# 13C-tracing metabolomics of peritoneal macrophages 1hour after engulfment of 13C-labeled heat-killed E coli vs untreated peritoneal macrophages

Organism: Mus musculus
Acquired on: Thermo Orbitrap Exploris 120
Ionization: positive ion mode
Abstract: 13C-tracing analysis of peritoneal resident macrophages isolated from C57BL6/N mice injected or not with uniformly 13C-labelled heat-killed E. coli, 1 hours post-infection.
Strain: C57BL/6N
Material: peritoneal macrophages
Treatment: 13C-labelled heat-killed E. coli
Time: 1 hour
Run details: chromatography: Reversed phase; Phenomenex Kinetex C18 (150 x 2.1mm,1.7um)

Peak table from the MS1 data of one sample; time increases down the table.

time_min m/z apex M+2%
3.40 114.128 6.8e4 -
3.41 87.092 1.2e6 -
3.41 128.118 1.2e6 -
3.41 515.413 9.7e5 -
3.41 126.103 8.7e5 -
3.41 111.092 6.0e5 -
3.41 110.071 6.0e5 -
3.41 97.076 5.3e5 -
3.41 101.071 4.8e5 -
3.41 553.369 4.1e5 10
3.41 167.129 3.6e5 -
3.41 560.471 3.0e5 -
3.41 155.129 2.9e5 -
3.41 169.145 2.5e5 -
3.41 113.107 2.2e5 -
3.41 194.140 1.7e5 -
3.41 179.129 1.7e5 -
3.41 154.134 1.2e5 -
3.41 180.124 1.1e5 -
3.41 164.118 6.1e4 -
3.41 532.440 1.0e6 5
3.41 72.081 1.1e5 -
3.42 202.078 1.2e6 -
3.42 310.310 3.0e5 -
3.42 82.053 8.3e4 -
3.42 516.416 3.3e5 -
3.42 529.408 9.6e4 -
3.43 110.071 7.6e5 -
3.43 120.056 1.2e5 -
3.43 124.087 1.3e6 -
3.43 128.118 1.2e6 -
3.43 101.071 7.8e5 -
3.43 113.108 2.6e5 -
3.44 126.103 1.2e6 -
3.44 97.076 1.0e6 -
3.44 111.092 8.5e5 5
3.44 112.087 7.7e5 -
3.44 113.071 6.6e5 -
3.44 99.092 4.8e5 -
3.44 122.071 4.0e5 -
3.44 129.066 2.3e5 -
3.44 70.065 2.1e5 -
3.44 149.082 1.8e5 -
3.44 98.072 1.5e5 -
3.44 109.076 1.4e5 -
3.44 170.093 8.0e4 -
3.44 117.066 6.1e4 -
3.45 153.113 7.0e5 -
3.45 151.098 4.5e5 -
3.45 165.113 3.7e5 -
3.45 166.134 1.0e5 -
3.45 208.156 9.3e4 -
3.45 152.082 5.9e4 -
3.45 163.098 5.8e5 -
3.45 161.082 2.1e5 -
3.45 179.093 2.0e5 -
3.45 175.098 1.3e5 -
3.45 176.106 9.6e4 -
3.45 233.151 6.9e4 -
3.45 220.156 6.6e4 -
3.45 166.097 6.4e4 -
3.45 235.167 6.3e4 -
3.45 189.113 5.8e4 -
3.46 99.056 1.1e6 -
3.46 123.079 2.9e5 -
3.46 95.061 1.7e5 -
3.46 134.071 6.1e4 -
3.47 110.522 1.0e5 -
3.49 99.092 4.4e5 -
3.49 70.065 2.2e5 -
3.49 125.107 2.0e5 -
3.49 152.118 2.0e5 -
3.49 139.123 7.3e4 -
3.50 358.277 1.8e5 -
3.50 110.522 9.4e4 -
3.50 144.985 6.2e4 -
3.51 383.331 5.8e4 -
3.52 110.522 9.7e4 -
3.53 284.295 1.5e5 -
3.53 112.018 4.0e5 -
3.53 175.098 8.5e4 -
3.54 167.129 3.2e5 -
3.54 151.098 2.9e5 -
3.54 155.129 2.7e5 -
3.54 152.118 2.0e5 -
3.54 149.082 1.8e5 -
3.54 169.145 1.7e5 -
3.54 196.156 9.6e4 -
3.55 124.087 1.1e6 -
3.55 99.056 1.1e6 -
3.55 87.092 1.1e6 -
3.55 126.103 8.5e5 -
3.55 110.071 8.1e5 -
3.55 97.076 7.2e5 -
3.55 101.071 6.2e5 -
3.55 111.092 6.1e5 -
3.55 112.087 5.7e5 -
3.55 153.113 5.3e5 -
3.55 163.098 3.8e5 -
3.55 165.113 2.7e5 -
3.55 113.108 2.2e5 -
3.55 161.082 2.0e5 -
3.55 160.074 8.6e4 -
3.55 121.064 7.4e4 -
3.55 128.082 5.9e4 -
3.55 200.093 8.5e4 -
3.56 776.233 8.2e4 60
3.56 781.188 1.1e5 49
3.57 546.486 9.4e4 -
3.57 97.076 1.3e6 -
3.57 99.056 1.2e6 -
3.57 101.071 9.0e5 -
3.57 113.071 7.5e5 -
3.57 163.098 5.0e5 -
3.57 101.035 4.2e5 -
3.57 122.071 3.8e5 -
3.57 165.113 3.6e5 -
3.57 136.087 2.5e5 -
3.57 74.060 2.3e5 -
3.57 149.082 2.2e5 -
3.57 129.066 2.0e5 -
3.57 95.061 1.9e5 -
3.57 150.103 1.5e5 -
3.57 190.109 1.5e5 -
3.57 179.093 1.4e5 -
3.57 115.087 1.1e5 -
3.57 167.093 1.1e5 -
3.57 148.087 9.5e4 -
3.57 191.129 7.5e4 -
3.57 154.097 7.0e4 -
3.57 189.113 5.9e4 -
3.58 110.071 1.2e6 -
3.58 111.092 1.1e6 -
3.58 112.087 8.7e5 -
3.58 153.113 7.5e5 -
3.58 99.092 6.5e5 -
3.58 151.098 4.5e5 -
3.58 167.129 3.9e5 -
3.58 138.103 3.6e5 -
3.58 113.108 3.6e5 -
3.58 70.065 3.3e5 -
3.58 155.129 2.9e5 -
3.58 140.118 2.9e5 -
3.58 101.108 2.7e5 -
3.58 125.107 2.5e5 -
3.58 114.103 2.4e5 -
3.58 169.145 2.3e5 -
3.58 86.079 2.1e5 -
3.58 179.129 1.9e5 -
3.58 152.118 1.9e5 -
3.58 194.140 1.8e5 -
3.58 109.076 1.8e5 -
3.58 192.124 1.8e5 -
3.58 72.081 1.8e5 -
3.58 181.145 1.5e5 -
3.58 103.087 1.5e5 -
3.58 178.109 1.4e5 -
3.58 154.134 1.4e5 -
3.58 177.113 1.3e5 -
3.58 142.134 1.3e5 -
3.58 180.124 1.1e5 -
3.58 110.522 1.1e5 -
3.58 166.134 1.1e5 -
3.58 206.140 1.1e5 -
3.58 196.156 1.0e5 -
3.58 208.156 9.8e4 -
3.58 169.108 7.7e4 -
3.58 217.105 7.4e4 -
3.58 171.160 7.0e4 -
3.58 193.145 7.0e4 -
3.58 141.102 6.7e4 -
3.58 365.320 1.6e5 -
3.58 111.522 1.1e5 -
3.58 529.408 7.1e4 -
3.59 67.042 8.0e4 -
3.59 524.504 7.7e4 -
3.59 812.615 6.4e4 -
3.59 540.159 4.2e5 -
3.59 98.014 6.2e4 -
3.60 567.194 6.4e4 -
3.60 519.139 7.1e5 23
3.61 111.020 1.0e6 -
3.61 564.197 5.2e5 29
3.61 82.048 1.1e5 -
3.61 503.107 7.3e4 -
3.61 202.078 1.3e6 -
3.61 557.095 3.6e5 38
3.61 537.139 6.6e4 -
3.62 543.118 7.9e5 10
3.62 153.113 6.2e5 -
3.62 124.087 1.3e6 -
3.62 110.071 1.2e6 -
3.62 99.056 1.2e6 -
3.62 97.076 1.2e6 -
3.62 111.092 9.4e5 -
3.62 101.071 9.0e5 -
3.62 112.087 8.2e5 -
3.62 113.071 7.0e5 -
3.62 122.071 4.5e5 -
3.62 131.082 2.9e5 -
